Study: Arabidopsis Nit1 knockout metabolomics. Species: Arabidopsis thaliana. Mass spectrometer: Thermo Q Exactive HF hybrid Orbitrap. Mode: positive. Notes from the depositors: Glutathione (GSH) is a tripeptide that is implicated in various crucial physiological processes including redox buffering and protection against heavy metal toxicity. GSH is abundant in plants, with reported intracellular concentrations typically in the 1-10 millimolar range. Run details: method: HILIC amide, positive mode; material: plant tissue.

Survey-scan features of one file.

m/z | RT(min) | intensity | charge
123.9645 | 2.24 | 5.5e5 | -
102.0551 | 2.24 | 3.6e6 | -
252.0726 | 2.24 | 7.7e5 | -
282.1551 | 2.26 | 6.8e5 | -
269.1023 | 2.26 | 6.7e5 | -
286.1289 | 2.26 | 6.1e5 | -
158.0272 | 2.27 | 3.9e6 | -
102.0552 | 2.27 | 2.6e6 | -
214.0803 | 2.27 | 6.2e5 | -
131.0527 | 2.28 | 3.0e6 | -
366.1190 | 2.28 | 1.2e6 | 1
155.0605 | 2.28 | 5.6e5 | -
400.1068 | 2.29 | 2.8e6 | 1
359.1706 | 2.29 | 2.7e6 | 1
197.1175 | 2.29 | 6.2e5 | -
227.1280 | 2.29 | 5.0e5 | -
319.1504 | 2.30 | 8.9e5 | -
167.1545 | 2.31 | 1.0e6 | -
126.1279 | 2.31 | 6.4e5 | -
266.1601 | 2.31 | 6.2e5 | -
189.0760 | 2.31 | 5.6e5 | -
191.0817 | 2.32 | 1.2e6 | -
171.1382 | 2.32 | 1.1e6 | -
173.0712 | 2.33 | 2.5e6 | 1
103.0578 | 2.33 | 2.4e6 | -
219.0590 | 2.33 | 2.2e6 | 1
207.0654 | 2.33 | 1.3e6 | -
92.0370 | 2.33 | 1.1e6 | -
327.0935 | 2.33 | 1.0e6 | -
291.0835 | 2.33 | 8.6e5 | -
189.0397 | 2.33 | 7.1e5 | -
171.1210 | 2.33 | 6.8e5 | -
349.1035 | 2.33 | 6.8e5 | 1
397.1071 | 2.33 | 5.6e5 | 1
408.0519 | 2.33 | 5.5e5 | -
387.1290 | 2.33 | 5.4e5 | -
365.0494 | 2.33 | 5.3e5 | -
776.2770 | 2.33 | 5.2e5 | 1
338.1813 | 2.33 | 5.0e5 | -
316.2123 | 2.34 | 9.9e5 | -
274.2744 | 2.35 | 7.3e5 | -
242.0873 | 2.36 | 2.2e6 | 1
418.2077 | 2.37 | 2.7e6 | 1
130.0653 | 2.37 | 2.6e6 | 1
370.0960 | 2.37 | 2.6e6 | 1
336.1082 | 2.37 | 2.5e6 | 1
223.1332 | 2.37 | 1.9e6 | -
146.0603 | 2.37 | 1.6e6 | 1
91.0544 | 2.37 | 1.5e6 | 1
239.1281 | 2.37 | 1.4e6 | 1
381.1120 | 2.37 | 1.3e6 | -
354.1012 | 2.37 | 1.2e6 | -
389.0574 | 2.37 | 1.1e6 | 1
188.0920 | 2.37 | 9.1e5 | -
207.0767 | 2.37 | 7.8e5 | -
355.1033 | 2.37 | 7.6e5 | -
170.0814 | 2.37 | 7.4e5 | -
139.0755 | 2.37 | 5.9e5 | -
127.0503 | 2.37 | 5.3e5 | -
373.1232 | 2.38 | 5.0e5 | -
130.0653 | 2.40 | 2.8e6 | -
351.1012 | 2.40 | 2.8e6 | 1
372.1311 | 2.40 | 2.2e6 | -
384.1117 | 2.40 | 1.5e6 | 1
207.1786 | 2.40 | 1.1e6 | -
274.1409 | 2.40 | 8.3e5 | -
385.1862 | 2.40 | 7.4e5 | -
192.0477 | 2.40 | 7.3e5 | -
345.1449 | 2.40 | 5.2e5 | -
367.0967 | 2.40 | 5.0e5 | -
118.0653 | 2.41 | 2.5e6 | -
183.0655 | 2.42 | 3.5e6 | 1
316.2123 | 2.42 | 1.7e6 | 1
160.0759 | 2.42 | 1.5e6 | -
205.1226 | 2.42 | 6.3e5 | 1
354.1340 | 2.43 | 6.4e5 | 1
214.0803 | 2.44 | 6.7e5 | -
158.0272 | 2.45 | 4.2e6 | -
132.1021 | 2.45 | 5.7e5 | -
257.1023 | 2.45 | 1.4e6 | 1
316.1395 | 2.45 | 1.1e6 | 1
109.0432 | 2.45 | 5.2e5 | -
254.1601 | 2.46 | 3.7e6 | -
116.1435 | 2.46 | 2.6e6 | -
130.0501 | 2.46 | 2.0e6 | -
237.1335 | 2.46 | 1.0e6 | 1
147.0443 | 2.46 | 9.2e5 | -
464.2131 | 2.46 | 5.1e5 | -
149.1366 | 2.48 | 1.7e6 | -
151.1400 | 2.48 | 8.4e5 | -
122.0966 | 2.48 | 8.3e5 | -
163.0602 | 2.48 | 8.2e5 | -
191.1432 | 2.49 | 3.5e6 | 1
88.0758 | 2.49 | 3.2e6 | -
133.1013 | 2.49 | 1.2e6 | 1
266.1601 | 2.49 | 1.2e6 | -
117.0370 | 2.49 | 1.2e6 | -
330.1043 | 2.49 | 1.0e6 | -
85.0285 | 2.49 | 8.7e5 | -
388.2333 | 2.49 | 4.9e5 | -
